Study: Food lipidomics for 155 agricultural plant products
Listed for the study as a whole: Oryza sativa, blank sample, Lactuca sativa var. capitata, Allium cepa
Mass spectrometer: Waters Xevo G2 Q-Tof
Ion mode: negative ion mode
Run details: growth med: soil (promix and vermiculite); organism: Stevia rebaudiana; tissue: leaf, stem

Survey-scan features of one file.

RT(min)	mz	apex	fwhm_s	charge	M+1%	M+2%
8.19	699.477	2.0e2	2	-	-	-
8.19	485.281	1.8e2	1	-	-	-
8.19	937.535	3.5e2	2	-	-	-
8.19	123.058	2.4e2	4	-	-	-
8.19	136.050	2.4e2	2	-	-	-
8.19	1447.975	1.9e2	2	-	-	-
8.21	320.721	2.4e2	2	-	-	-
8.21	195.807	2.3e2	2	-	-	-
8.21	561.564	3.8e2	1	-	-	-
8.21	197.812	2.4e2	2	-	-	-
8.21	1119.908	1.9e2	3	-	-	-
8.21	697.473	4.7e2	2	1	50	-
8.22	672.473	5.4e2	2	-	-	-
8.22	691.432	5.1e2	1	-	-	-
8.22	842.607	1.6e2	2	-	-	-
8.23	748.610	1.9e2	1	-	-	-
8.23	127.051	1.7e2	2	-	-	-
8.23	110.036	1.5e2	2	-	-	-
8.23	125.036	1.5e2	3	-	-	-
8.23	696.477	5.7e2	5	-	-	-
8.23	691.438	4.7e2	2	-	-	-
8.23	144.882	3.0e2	2	-	-	-
8.23	791.418	2.7e2	4	-	-	-
8.25	870.645	2.7e2	1	-	-	-
8.25	180.837	5.9e2	4	-	-	-
8.25	697.489	4.7e2	3	-	-	-
8.26	699.494	2.6e2	4	-	-	-
8.26	673.471	2.4e2	2	-	-	-
8.26	756.466	1.9e2	3	-	-	-
8.26	952.528	1.7e2	2	-	-	-
8.27	122.037	1.8e2	2	-	-	-
8.27	142.881	2.4e2	4	-	-	-
8.28	670.465	3.8e2	1	-	-	-
8.28	802.560	2.0e2	2	-	-	-
8.28	322.716	2.6e2	1	-	-	-
8.28	125.033	1.8e2	1	-	-	-
8.29	669.449	7.2e2	12	-	-	-
8.29	123.055	2.4e2	3	-	-	-
8.29	231.929	2.0e2	2	-	-	-
8.30	870.610	3.3e2	2	-	-	-
8.30	195.811	2.5e2	3	-	-	-
8.30	756.447	1.7e2	2	-	-	-
8.30	697.482	5.3e2	1	-	-	-
8.30	144.879	3.0e2	1	-	-	-
8.30	187.943	2.3e2	3	-	-	-
8.30	219.847	2.1e2	1	-	-	-
8.30	564.576	1.5e2	3	-	-	-
8.31	197.804	3.5e2	2	-	-	-
8.31	159.977	1.9e2	3	-	-	-
8.32	696.470	6.4e2	4	-	-	-
8.32	563.586	3.3e2	2	-	-	-
8.32	670.455	4.4e2	1	-	-	-
8.32	673.469	2.4e2	2	-	-	-
8.32	997.818	2.0e2	3	-	-	-
8.33	142.884	2.6e2	4	-	-	-
8.33	842.572	1.6e2	2	-	-	-
8.33	694.458	5.2e2	4	-	-	-
8.33	130.040	2.0e2	2	-	-	-
8.33	938.546	2.6e2	4	-	-	-
8.33	771.420	1.7e2	1	-	-	-
8.34	144.880	3.5e2	1	-	-	-
8.34	150.070	2.6e2	4	-	-	-
8.34	324.711	1.8e2	2	-	-	-
8.34	698.485	1.9e2	2	-	-	-
8.35	124.051	2.8e2	2	-	-	-
8.35	758.458	1.5e2	4	-	-	-
8.36	106.039	2.6e2	3	-	-	-
8.36	1145.926	1.6e2	2	-	-	-
8.36	697.474	4.5e2	4	-	-	-
8.36	563.574	2.1e2	2	-	-	-
8.36	127.054	1.6e2	2	-	-	-
8.36	870.619	3.5e2	3	-	-	-
8.37	180.839	5.1e2	3	-	-	-
8.37	997.795	3.0e2	2	-	-	-
8.37	794.423	2.2e2	2	-	-	-
8.37	699.496	2.5e2	3	-	-	-
8.37	939.542	1.5e2	2	-	-	-
8.39	769.446	3.3e2	2	-	-	-
8.40	322.717	1.7e2	1	-	-	-
8.40	485.294	1.6e2	4	-	-	-
8.40	1021.810	3.6e2	2	-	-	-
8.40	756.429	2.2e2	5	-	-	-
8.40	692.446	2.3e2	3	-	-	-
8.40	197.811	1.7e2	3	-	-	-
8.41	670.450	5.5e2	2	-	-	-
8.41	159.978	2.1e2	1	-	-	-
8.41	320.717	3.2e2	2	-	-	-
8.42	938.546	4.1e2	1	-	-	-
8.42	754.435	2.1e2	1	-	-	-
8.42	697.486	5.2e2	7	1	38	-
8.43	691.436	3.5e2	3	-	-	-
8.44	756.454	3.2e2	3	-	-	-
8.44	187.940	2.2e2	5	-	-	-
8.44	158.978	6.4e2	3	-	-	-
8.44	142.882	2.4e2	9	-	-	-
8.45	669.461	5.9e2	4	-	-	-
8.45	136.053	1.8e2	2	-	-	-
8.45	137.011	1.7e2	1	-	-	-
8.45	485.285	1.6e2	3	-	-	-
8.45	106.042	3.4e2	1	-	-	-
